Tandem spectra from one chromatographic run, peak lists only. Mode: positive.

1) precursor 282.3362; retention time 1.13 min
strong (20-100%):
226.0441	247.2313	263.1534	265.2066
weak (0-20%):
110.9911	123.1624	135.1758	149.1275	163.1115	165.1249	177.0974	237.0221	245.2177	248.2609

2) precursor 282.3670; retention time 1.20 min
strong (20-100%):
247.1737	263.1878	265.2366
weak (0-20%):
125.1199	135.1005	149.1166	163.1218	191.1633	205.1411	226.2003	236.9986	245.1956	248.2720	266.1796

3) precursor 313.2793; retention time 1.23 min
strong (20-100%):
123.0181	172.1866	177.0627	183.0863	257.2558	258.3010	265.2889	267.1477	268.1225	277.2411	294.7162	295.1790	296.2601	297.1726

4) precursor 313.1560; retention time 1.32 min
strong (20-100%):
109.1407	121.1480	151.1600	177.0529	185.1510	191.0391	231.1246	257.1832	267.1294	268.1248	268.9594	291.8190	296.1770	297.1477

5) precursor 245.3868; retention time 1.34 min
strong (20-100%):
120.1390	131.1151	143.1375	165.1714	172.1467	173.1701	185.1268	188.0530	197.1067	199.1548	217.0398	221.7723	226.1916	227.0922

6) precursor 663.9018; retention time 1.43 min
strong (20-100%):
495.2834	551.2977	552.2754	607.2885
weak (0-20%):
496.2590	553.2827	592.6697	607.5746	607.9820	608.3270	609.2417	616.9137	617.9167	648.1676

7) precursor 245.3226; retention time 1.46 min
strong (20-100%):
120.1497	173.1066	185.2401	187.0688	199.0278	217.1219	227.0866	228.0826
weak (0-20%):
121.0840	132.9743	150.9989	165.1042	180.8969	226.0050

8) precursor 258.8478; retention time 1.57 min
strong (20-100%):
135.1120	171.8343	173.9650	186.9967	222.9586	223.1291	230.1437	239.1183	240.1578	241.0614
weak (0-20%):
109.0748	179.1156	235.7680	257.0556

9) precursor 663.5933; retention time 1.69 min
strong (20-100%):
495.2516	551.2704	552.2151	607.2654	607.4553	608.3542
weak (0-20%):
496.2680	497.2997	553.2181	602.9239	609.2573	615.7582	644.6460	647.4543

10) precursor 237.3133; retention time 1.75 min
strong (20-100%):
118.0591
weak (0-20%):
108.0477	149.9732	177.0373	195.0302	219.0098

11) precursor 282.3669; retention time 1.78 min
strong (20-100%):
163.1517	247.2248	265.2615
weak (0-20%):
111.0987	121.0957	142.1238	149.1950	151.1347	165.0855	177.1586	245.1481	248.2822	263.1258	266.2280

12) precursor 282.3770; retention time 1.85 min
strong (20-100%):
163.1745	245.1183	247.2005	263.1031	265.2487	266.2820
weak (0-20%):
114.1131	123.1483	135.0777	149.1290	151.1539	177.1281	237.0025	248.2276

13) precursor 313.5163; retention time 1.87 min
strong (20-100%):
109.1074	137.0852	187.0351	215.1784	253.1810	254.0529	257.1135	267.1409	277.2321	293.8088	293.9964	295.1338	296.2985	297.0906

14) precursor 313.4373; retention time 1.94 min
strong (20-100%):
253.9080	257.2615	267.1355	269.0662	295.1725	296.3297	297.1388
weak (0-20%):
152.0844	172.1720	228.0531	239.1277	241.8270	253.0661	296.8105

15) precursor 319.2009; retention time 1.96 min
strong (20-100%):
231.0068	283.0928	299.3305	300.1775	301.0443
weak (0-20%):
156.1662	211.0417	217.0252	249.0315	249.8030	263.9905	265.0452	265.2900	293.0847

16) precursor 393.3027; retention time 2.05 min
strong (20-100%):
211.2090	251.1276	267.1075	268.1624	269.1937	376.3033	377.2915
weak (0-20%):
149.0276	279.0070	280.0601	335.0911	351.9394	375.3597	376.8502

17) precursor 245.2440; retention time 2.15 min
strong (20-100%):
120.0794	165.1022	170.0531	175.0953	185.1028	186.9503	199.1647	217.0988	227.0610
weak (0-20%):
171.0948	203.1123	209.0187	215.1481	216.1229

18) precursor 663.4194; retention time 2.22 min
strong (20-100%):
495.2336	551.2645	552.2904	607.2949	608.2861
weak (0-20%):
496.1880	590.1499	606.8069	608.4314	615.6630	616.0330	616.6215	616.9833	645.7126

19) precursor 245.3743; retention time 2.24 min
strong (20-100%):
120.1410	121.0841	144.0809	145.0751	175.0261	187.0133	199.0736	209.1195	217.0167	227.0306
weak (0-20%):
170.0782	177.0218	203.9905	208.0218

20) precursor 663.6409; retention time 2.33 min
strong (20-100%):
495.2138	496.2400	551.2856	552.2573	607.3222	608.2841
weak (0-20%):
497.3766	506.6157	571.8347	572.4537	587.9291	615.9335	645.6388	646.8884

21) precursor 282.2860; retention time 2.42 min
strong (20-100%):
163.1623	247.2122	248.1825	263.1226	265.2402
weak (0-20%):
109.1296	121.1421	135.1057	165.1171	225.9669	237.0200	245.0461	264.2113	266.1982

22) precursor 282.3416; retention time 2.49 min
strong (20-100%):
247.2568	263.1453	265.2038
weak (0-20%):
109.1010	135.0919	149.1094	163.1400	177.1468	225.9517	226.2007	237.0423	245.2793	248.2095	266.2448

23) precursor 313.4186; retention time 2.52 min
strong (20-100%):
109.0903	176.9593	187.1748	187.9290	215.2050	257.2114	267.1771	270.7146	295.1130	296.2575	297.1633
weak (0-20%):
152.9261	276.9961	291.1785

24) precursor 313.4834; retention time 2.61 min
strong (20-100%):
168.0843	188.0692	199.1172	254.2200	256.1780	269.8586	283.8848	289.7776	294.7404	295.0605	295.9444	296.2330	297.0491	308.8031

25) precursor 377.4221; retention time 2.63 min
strong (20-100%):
251.1607	252.1869	354.1522	361.2315
weak (0-20%):
159.0490	183.0466	195.1990	197.0864	209.0367	267.0548	318.9285	347.9163	359.0425	359.9369

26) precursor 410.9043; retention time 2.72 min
strong (20-100%):
162.1191	190.0671	267.2603	283.1981	289.1235	392.1553	393.3018
weak (0-20%):
136.1086	137.0921	185.0237	191.2271	203.1258	284.1995	408.7853

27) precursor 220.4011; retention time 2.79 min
strong (20-100%):
161.1359	200.9431	201.9736
weak (0-20%):
119.0846	144.8963	145.1515	146.9932	155.0145	163.0842	179.0841	190.9906	192.0528	199.0532	202.2488

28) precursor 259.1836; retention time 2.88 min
strong (20-100%):
103.0829	173.9476	203.0221	211.9590	217.8346	222.9017	230.0928	238.1933	239.1485	239.8399	240.8343	241.1090	241.7945	255.9599

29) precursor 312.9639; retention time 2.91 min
strong (20-100%):
145.0423	177.0390	188.0190
weak (0-20%):
127.1471	135.0831	146.1219	178.0744	189.0031	237.2137	257.2295	259.0719	296.2105	297.0115	308.7725

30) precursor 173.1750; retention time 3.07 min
strong (20-100%):
130.9429	149.9940	154.9606
weak (0-20%):
111.1372	127.0215	140.8916	149.0220	153.1102

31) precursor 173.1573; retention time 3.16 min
strong (20-100%):
111.1160	125.0392	127.9597	130.8977	152.9599	155.0900
weak (0-20%):
125.9578	128.8698	138.9898	141.0524

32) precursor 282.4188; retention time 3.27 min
strong (20-100%):
135.1026	177.1537	245.1287	247.2295	263.1520	265.2039
weak (0-20%):
109.1163	121.0764	149.1846	191.1724	225.9974	237.0079	264.1581	266.2766

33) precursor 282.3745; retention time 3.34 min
strong (20-100%):
247.2362	263.2184	265.1889
weak (0-20%):
109.0899	111.1159	133.1164	137.0999	149.1433	156.0959	163.1312	221.1897	248.2081	264.2147	266.3096

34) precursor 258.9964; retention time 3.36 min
strong (20-100%):
103.0464	146.1157	173.9876	187.1080	188.8972	190.9910	195.2095	198.9350	215.0222	235.7840	239.1268	240.1250	241.7505	243.0840

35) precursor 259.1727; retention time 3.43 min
strong (20-100%):
125.1158	139.9593	144.0532	173.9736	188.0455	213.1389	230.1351	235.8914	240.1440	241.0928	241.7924
weak (0-20%):
198.0219	228.9588	239.8966

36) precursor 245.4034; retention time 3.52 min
strong (20-100%):
120.0981	125.0218	143.0488	157.1864	183.0847	185.1502	199.1427	208.9439	214.9774	217.0971	221.8094	222.8129	227.0936	228.0847

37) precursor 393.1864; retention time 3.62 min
strong (20-100%):
148.9919	216.1052	268.1704	300.0575	361.0522	375.0843
weak (0-20%):
251.1557	267.1189	301.0677	333.0580	343.0408	374.1419	376.2474	377.3140

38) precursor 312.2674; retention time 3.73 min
strong (20-100%):
145.0909	177.0403	188.0276
weak (0-20%):
117.0936	146.0678	175.0221	176.0302	178.0815	189.0523

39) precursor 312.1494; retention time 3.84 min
strong (20-100%):
145.0698	177.0361	188.0457
weak (0-20%):
117.1418	178.1337	238.9884	265.1928	267.0769	282.8030	283.1317	292.3132	293.1110	295.2857	301.3343

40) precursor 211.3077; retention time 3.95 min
strong (20-100%):
175.0504	191.1002	191.9621	193.0408
weak (0-20%):
131.1151	132.8658	133.0897	135.0843	144.8344	151.1699	165.2094	166.9906	178.0837	189.9586

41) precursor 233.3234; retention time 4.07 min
strong (20-100%):
118.0843	122.0845	145.0690	147.0086	150.0299	156.0844	185.0221	186.0530	190.0531	191.0859	203.0565	213.0603	214.0560	215.1116

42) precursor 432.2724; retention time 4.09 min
strong (20-100%):
403.1093	415.2141
weak (0-20%):
269.1622	386.8407	404.1089	413.1305	416.2036

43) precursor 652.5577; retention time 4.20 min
strong (20-100%):
244.1097	440.2179
weak (0-20%):
227.0672	245.1007	381.1693	409.2114	410.2166	441.1799

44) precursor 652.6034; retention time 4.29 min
strong (20-100%):
244.0934	440.2006	441.1795
weak (0-20%):
210.1854	227.1300	245.0564	409.2749	574.1956	606.7692	616.0408	629.8386	632.9191	634.7830	636.3207

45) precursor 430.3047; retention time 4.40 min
strong (20-100%):
410.2191	413.1930	428.3176
weak (0-20%):
263.1133	310.0721	327.0633	374.0751	386.0457	395.1865	411.1176	411.9605	412.2185	414.2329	415.0943

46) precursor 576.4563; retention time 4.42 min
strong (20-100%):
211.1414	251.1334	326.1648	461.2269	462.2584
weak (0-20%):
178.1475	183.1259	212.1828	223.1279	252.1596	327.1826	392.1948	439.2723	558.2400

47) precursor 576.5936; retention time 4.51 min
strong (20-100%):
211.1172	251.1403	326.1754	461.2493	462.2155
weak (0-20%):
183.1473	212.0634	223.1553	224.1670	252.0383	327.1523	433.3460	439.2797	514.9414

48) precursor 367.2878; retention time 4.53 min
strong (20-100%):
317.0003	334.9917	335.9719
weak (0-20%):
318.0369	348.0497	349.0013	350.0686

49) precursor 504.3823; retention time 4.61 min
strong (20-100%):
459.2307	460.2345	487.1945
weak (0-20%):
177.0884	205.0667	221.0605	249.0950	293.1151	371.1830	461.2256	468.8392	469.1930	486.6642	488.1988

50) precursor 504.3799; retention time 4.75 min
strong (20-100%):
459.2003	460.1924	487.1846
weak (0-20%):
177.0806	205.0306	229.0643	443.1032	457.7513	468.9375	469.1582	482.5386	485.7748	486.0166	488.2266

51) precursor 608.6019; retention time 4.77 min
strong (20-100%):
591.2084
weak (0-20%):
326.9265	524.9268	548.2314	553.1023	561.8521	567.9673	578.5530	581.1693	589.4773	589.8451	590.8480	592.0104	592.1770

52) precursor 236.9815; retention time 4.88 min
strong (20-100%):
118.0760	201.1217	219.1316
weak (0-20%):
119.1080	133.1004	145.1060	149.9932	159.1423	161.1261	163.0798	177.0694	191.1496	195.0408	217.1076

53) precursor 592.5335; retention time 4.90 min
strong (20-100%):
547.2487	575.1733
weak (0-20%):
205.1123	249.0429	265.1041	293.0018	309.1733	337.0804	415.2115	459.1822	503.2618	548.2277	557.2076	576.1943

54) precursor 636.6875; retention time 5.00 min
strong (20-100%):
591.2595	619.1901
weak (0-20%):
205.0690	249.0662	397.1992	399.2044	503.0875	531.1997	575.2548	592.2845	593.2373	601.0588	618.0204	620.2404

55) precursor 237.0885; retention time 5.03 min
strong (20-100%):
118.0403	203.0860	219.1887
weak (0-20%):
150.0018	161.0952	163.1253	175.1441	177.0084	189.0965	191.1399	195.0309	201.1354	204.0954	217.0813

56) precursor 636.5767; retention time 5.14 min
strong (20-100%):
376.1897	521.2258	556.9388	591.2794	592.2303	598.9702	617.0955	617.8955	618.2368	618.9329	619.2449	620.0577
weak (0-20%):
261.0807	590.8337

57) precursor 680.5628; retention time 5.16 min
strong (20-100%):
635.2490	645.0178	663.2168	664.2418
weak (0-20%):
399.2094	549.8433	561.0255	566.9423	591.2996	618.9033	623.1638	632.7528	660.7536	661.2899

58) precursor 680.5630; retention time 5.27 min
strong (20-100%):
424.0658	442.0088	566.0726	567.2588	568.0870	635.2092	643.0273	645.2075	660.9238	661.1597	661.4882	662.0206	662.5480	663.1873

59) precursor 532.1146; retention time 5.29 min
strong (20-100%):
274.0809	276.0989	292.0748	417.1723	512.1750	513.1350
weak (0-20%):
229.1902	275.0953	277.1230	293.0665	294.1352	418.1995	493.9861	514.1912

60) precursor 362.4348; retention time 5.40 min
strong (20-100%):
230.1851	282.2797	308.2806	326.2615	327.2887	344.2929	345.2562
weak (0-20%):
212.2173	242.2573	264.3021	283.2960	291.1661	309.2481	343.2828

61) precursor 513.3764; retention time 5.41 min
strong (20-100%):
245.0788	373.1140	414.1747
weak (0-20%):
171.1422	198.8572	199.1030	246.1001	355.1248	356.0679	374.1035	413.6947	414.6811	425.0964	486.0952

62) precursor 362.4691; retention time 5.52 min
strong (20-100%):
230.1405	283.2499	308.3205	326.2562	327.2835	343.2268	344.2471
weak (0-20%):
212.1830	242.1829	300.1390	303.9445	309.2155	342.9005	345.2611

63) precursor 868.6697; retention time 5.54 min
strong (20-100%):
722.3865	723.4196	850.4484	851.4071	866.4232
weak (0-20%):
378.3008	396.3127	412.2982	414.3111	415.3806	704.4261	705.3571	720.4364	852.4185

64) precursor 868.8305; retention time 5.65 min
strong (20-100%):
380.3485	722.3805	723.4683	724.3992	850.4547	851.4445	866.4714
weak (0-20%):
398.3167	414.2994	705.4069	706.4168	720.3754	721.3391	852.4624

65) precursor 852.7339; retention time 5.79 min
strong (20-100%):
398.3360	706.4371	707.3577
weak (0-20%):
399.3390	560.3934	561.4547	708.3927

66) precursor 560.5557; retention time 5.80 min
strong (20-100%):
380.3528	398.3417	399.3342
weak (0-20%):
366.3317	381.3478	384.3479	400.3992

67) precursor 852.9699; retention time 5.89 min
strong (20-100%):
706.4154	707.4063
weak (0-20%):
380.3340	398.3365	399.3405	708.4370

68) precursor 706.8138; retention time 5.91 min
strong (20-100%):
398.2912	560.3367	561.3447
weak (0-20%):
380.2940	399.3528	559.4288	562.3020

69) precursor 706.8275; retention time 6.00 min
strong (20-100%):
398.3234	560.3450	561.3289
weak (0-20%):
380.2768	399.3519	562.3777	704.3960

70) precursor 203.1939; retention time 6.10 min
strong (20-100%):
119.1462	133.1335	147.0911	154.9997	161.1447
weak (0-20%):
109.1070	121.0292	144.0137	156.0541	159.0811	160.0700	175.1212	185.9365	200.9492

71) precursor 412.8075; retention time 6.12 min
strong (20-100%):
393.1166	394.0664	395.2213	396.2829
weak (0-20%):
233.1741	251.1864	283.1970	301.0823	352.1804	368.0815	377.0538	382.2625	386.3338	394.2808

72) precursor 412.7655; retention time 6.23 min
strong (20-100%):
267.1131	396.2922	397.2384
weak (0-20%):
126.1562	173.0812	207.0380	225.0809	340.1543	369.0260	392.7987	394.2916	395.0562	395.2112	398.2242

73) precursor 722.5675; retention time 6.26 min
strong (20-100%):
720.4144
weak (0-20%):
412.3511	413.3562	574.3727	575.4235	576.3372	676.7403	689.0393	703.1054	704.3301	705.4175

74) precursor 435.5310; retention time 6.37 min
strong (20-100%):
123.0930	202.9280	235.0759	390.0133	391.1340	399.3586	399.6926	406.0502	416.2242	416.8477	417.2164	418.2261	419.2377	419.4679

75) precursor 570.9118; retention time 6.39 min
strong (20-100%):
511.0948	527.0073	536.9723	538.9890	540.9695	542.0566	552.9415	555.0062
weak (0-20%):
484.9323	509.0535	538.0022	539.9597	551.9816	553.9620

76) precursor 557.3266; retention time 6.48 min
strong (20-100%):
524.9760	525.9976	526.9973	538.9843	541.9421	542.9425
weak (0-20%):
497.0237	498.0168	528.9515	540.0330	540.9952	543.9872

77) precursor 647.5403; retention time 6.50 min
strong (20-100%):
557.2565	601.2908	603.2533	604.3113	629.2896	630.3282
weak (0-20%):
500.2906	558.3280	576.2367	585.3794	586.3265	611.2683	619.2805	620.2943

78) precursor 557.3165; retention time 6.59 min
strong (20-100%):
525.0018	525.9706	526.9677	538.9808	541.9934	542.9290
weak (0-20%):
480.9446	496.9748	498.0217	527.9854	528.9907	540.0397	541.0887	543.9377

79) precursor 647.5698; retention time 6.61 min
strong (20-100%):
557.2802	603.2743	604.3149	619.3701	629.2690	630.2764
weak (0-20%):
500.3270	506.2910	558.2760	575.3457	585.2747	601.3335	602.3397	611.3369

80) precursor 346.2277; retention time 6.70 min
strong (20-100%):
310.2952	311.3076	326.2793	328.2970
weak (0-20%):
254.2191	267.2305	272.2380	273.2077	284.2607	292.3595	293.2352	308.3140	327.3291	329.2739

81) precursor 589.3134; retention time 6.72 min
strong (20-100%):
322.1340	393.1627
weak (0-20%):
181.1798	209.0676	210.2236	268.1090	293.9563	323.1415	381.1841	394.2100	476.1935	512.0073	572.2289	573.0589

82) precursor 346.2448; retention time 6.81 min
strong (20-100%):
310.3104	311.3173	326.2779	328.3138
weak (0-20%):
254.2593	272.2765	275.3048	284.3430	292.2909	293.3235	298.2864	308.3312	327.3129	329.3215

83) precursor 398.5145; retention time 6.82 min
strong (20-100%):
117.1241	126.0428	129.0643	133.1299	145.1368	157.0934	183.0504	201.1569	219.1377	253.0482	271.1392	327.3295	382.2362	383.2011

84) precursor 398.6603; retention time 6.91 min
strong (20-100%):
126.1222	145.1297	157.1691	159.0708	214.0187	253.1547	327.1752	353.0373	377.7492	380.3159	381.1121	382.2477	383.2654
weak (0-20%):
376.8553

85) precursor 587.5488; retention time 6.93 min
strong (20-100%):
509.0170	510.0606	511.0198	512.0028	525.0236	526.9919	536.9771	540.9877	541.9892	554.9493	569.0062
weak (0-20%):
527.9279	537.9379	569.9894

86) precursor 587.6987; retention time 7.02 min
strong (20-100%):
209.0889	322.1461	393.1828	508.9904	511.0244	526.9999	528.0161	536.9399	541.0149	542.0496	553.9821	554.9813	568.9755	571.0097

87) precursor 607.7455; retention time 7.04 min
strong (20-100%):
589.2839	590.2426
weak (0-20%):
393.0872	591.2634

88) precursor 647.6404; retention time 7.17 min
strong (20-100%):
557.2834	603.2724	604.2675	616.9635	629.3145	630.2522
weak (0-20%):
573.0525	585.1243	586.9816	601.2698	602.3314	611.2650	619.1794	631.3256

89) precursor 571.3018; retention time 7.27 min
strong (20-100%):
535.0192	536.0073	539.0007	539.9845	553.0052	553.9856
weak (0-20%):
510.9807	525.0125	537.0208	541.0282	543.0446	554.9930

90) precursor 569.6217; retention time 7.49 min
strong (20-100%):
509.2759	510.2557
weak (0-20%):
353.1695	354.2261	511.2144	552.9772

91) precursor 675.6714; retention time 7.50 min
strong (20-100%):
585.2859	631.3010	632.2817	657.3033
weak (0-20%):
586.2765	603.2993	613.3072	629.3352	633.4042	639.3118	647.3257	648.3651	658.3337	659.3510

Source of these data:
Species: Fungi
Mass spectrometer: amaZon X
Preparation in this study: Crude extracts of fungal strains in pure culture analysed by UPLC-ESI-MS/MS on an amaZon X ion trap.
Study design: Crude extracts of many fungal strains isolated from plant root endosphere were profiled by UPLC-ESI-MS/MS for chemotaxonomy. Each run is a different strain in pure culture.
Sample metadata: material: crude extract of pure fungal culture; method: UPLC-ESI-MS/MS, amaZon X; setting: root endosphere isolate
Study: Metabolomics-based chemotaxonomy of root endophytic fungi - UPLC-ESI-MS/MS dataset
